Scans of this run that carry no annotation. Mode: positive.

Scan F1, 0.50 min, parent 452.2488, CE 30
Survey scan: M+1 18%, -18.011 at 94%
M/Z	rel_int
53.5426	49.0
95.4401	48.5
99.0440	100.0
99.4054	50.5
101.0588	52.1
111.7041	63.3
187.3102	74.1

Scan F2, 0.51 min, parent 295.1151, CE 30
M/Z	rel_int
74.9664	19.2
91.9512	23.4
123.0419	27.7
278.1998	21.6
295.1169	100.0

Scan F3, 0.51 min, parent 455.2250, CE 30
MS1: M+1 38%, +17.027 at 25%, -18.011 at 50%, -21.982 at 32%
M/Z	rel_int
62.6235	77.3
63.7010	82.1
84.4629	90.7
93.2456	100.0
110.6580	89.2
215.5401	83.8

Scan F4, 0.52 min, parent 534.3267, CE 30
M/Z	rel_int
99.0446	100.0
102.1275	78.6
113.0601	89.4
157.9261	83.9
159.9425	66.9
404.3102	82.9

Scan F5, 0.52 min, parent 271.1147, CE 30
M/Z	rel_int
56.6056	70.8
101.6937	77.4
109.1010	91.4
109.5787	100.0
165.9241	92.4
189.7933	80.7

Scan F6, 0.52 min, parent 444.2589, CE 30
M/Z	rel_int
88.1118	100.0
308.8148	44.0
420.0126	48.8
437.0008	46.1

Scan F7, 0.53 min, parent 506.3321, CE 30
M/Z	rel_int
58.1267	34.1
63.5024	28.4
73.5276	36.7
77.1835	29.6
88.1118	100.0
493.8520	35.4

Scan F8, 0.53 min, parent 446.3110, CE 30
M/Z	rel_int
60.0393	27.2
88.1121	100.0
108.8576	26.7
118.1542	27.0
419.6606	29.4

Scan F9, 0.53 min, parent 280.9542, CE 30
M/Z	rel_int
50.0437	12.3
104.9921	100.0

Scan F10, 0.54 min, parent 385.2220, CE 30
M/Z	rel_int
50.9556	55.7
62.0506	56.0
74.9874	58.3
88.1118	100.0
97.0648	74.3
123.0417	69.6
130.1638	58.2

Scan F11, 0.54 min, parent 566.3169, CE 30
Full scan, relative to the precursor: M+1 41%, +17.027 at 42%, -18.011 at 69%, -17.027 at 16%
M/Z	rel_int
67.7528	100.0
80.3246	78.2
89.3694	80.6
104.7486	67.5
176.7753	81.1
366.3656	90.9

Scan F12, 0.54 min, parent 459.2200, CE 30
M/Z	rel_int
55.9790	55.0
59.0604	100.0
116.6356	59.2
164.7285	58.6
320.1811	58.6

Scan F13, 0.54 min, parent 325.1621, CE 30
M/Z	rel_int
121.1010	84.5
123.0421	52.3
123.0804	100.0
325.1645	78.9

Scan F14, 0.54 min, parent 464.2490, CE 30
M/Z	rel_int
67.9551	51.4
88.1120	100.0
376.2883	55.1
441.8333	59.8

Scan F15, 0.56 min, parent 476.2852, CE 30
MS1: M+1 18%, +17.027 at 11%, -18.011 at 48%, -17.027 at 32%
M/Z	rel_int
122.0808	77.5
183.9947	75.1
219.1288	71.3
243.9107	80.1
373.7599	100.0

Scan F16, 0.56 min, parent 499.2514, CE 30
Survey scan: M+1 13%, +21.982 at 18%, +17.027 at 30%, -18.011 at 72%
M/Z	rel_int
63.9820	80.2
69.0281	87.7
83.0450	84.0
96.0881	86.5
181.0835	89.0
371.4038	100.0

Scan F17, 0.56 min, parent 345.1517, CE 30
M/Z	rel_int
52.9658	62.6
80.1085	68.9
88.1122	96.0
121.9385	68.8
137.0581	82.1
188.9103	66.5
197.0792	100.0
325.9972	76.8

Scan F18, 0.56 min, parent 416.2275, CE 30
M/Z	rel_int
51.0864	20.6
65.4459	20.2
88.1124	100.0
102.1271	28.7
123.5766	22.3
180.9109	22.4

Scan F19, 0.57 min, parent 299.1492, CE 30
M/Z	rel_int
74.9940	85.2
139.0987	73.5
295.1021	82.8
299.1464	100.0

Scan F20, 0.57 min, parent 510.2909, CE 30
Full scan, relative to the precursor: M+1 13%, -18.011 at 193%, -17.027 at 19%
M/Z	rel_int
56.7898	79.5
66.8749	83.4
122.0991	86.9
130.4855	85.9
146.0591	84.0
253.4664	100.0

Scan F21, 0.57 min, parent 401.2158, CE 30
M/Z	rel_int
51.3461	66.6
59.0604	100.0
60.4263	82.2
65.3981	70.5
88.1124	75.9
100.3769	64.9
101.5944	64.2
101.6032	77.6
116.7713	67.7
164.8251	65.7

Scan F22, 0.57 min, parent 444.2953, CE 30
M/Z	rel_int
50.9908	22.7
62.0310	24.1
88.1120	100.0
123.0812	26.3
250.9993	21.3
280.9132	21.5

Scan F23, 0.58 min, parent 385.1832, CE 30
M/Z	rel_int
59.0604	71.7
97.0649	100.0
123.0417	88.2
248.7293	53.2
310.3045	53.7
337.1644	68.0

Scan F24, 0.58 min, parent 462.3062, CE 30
M/Z	rel_int
59.0603	71.6
88.1119	96.1
97.0648	66.8
99.0438	55.8
102.1277	100.0
204.2420	44.6
268.1779	47.6

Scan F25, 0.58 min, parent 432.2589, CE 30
M/Z	rel_int
59.0604	30.6
88.1118	100.0
94.9049	20.7
169.0862	25.8

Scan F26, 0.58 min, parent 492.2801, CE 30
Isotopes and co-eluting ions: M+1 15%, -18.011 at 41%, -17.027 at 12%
M/Z	rel_int
88.1120	71.1
99.0436	100.0
321.0954	65.4
363.1728	74.6

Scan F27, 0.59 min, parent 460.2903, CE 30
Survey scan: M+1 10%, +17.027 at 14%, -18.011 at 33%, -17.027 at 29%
M/Z	rel_int
88.1120	100.0
102.1270	75.0
115.0748	66.7
119.0840	77.3
253.8373	70.0
297.8793	65.8
334.8345	55.8

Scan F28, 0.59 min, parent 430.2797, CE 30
M/Z	rel_int
79.9787	27.7
88.1121	100.0
102.1277	37.3
274.8031	29.3
278.6988	30.4
392.4427	26.5

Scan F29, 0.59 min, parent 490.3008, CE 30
M/Z	rel_int
80.8903	52.6
88.1121	100.0
97.0653	48.7
123.0800	77.1
191.9070	47.3

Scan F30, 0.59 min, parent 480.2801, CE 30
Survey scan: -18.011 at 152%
M/Z	rel_int
51.4457	100.0
51.5188	78.7
86.1135	86.0
100.6601	93.0
127.3526	98.5
166.3566	94.8
391.5306	85.8

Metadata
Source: Caenorhabditis elegans
Acquired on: Thermo Orbitrap ID-X Tribrid
Material: whole worms (day 1 adults)
Time: day 1 adult
Genotype: osm-8(dr170) mutant
Method: positive mode lipidomics, C18
Medium: NGM plates with OP50, 51 mM NaCl
Sample: sample source: C.Elegans tissue
Study: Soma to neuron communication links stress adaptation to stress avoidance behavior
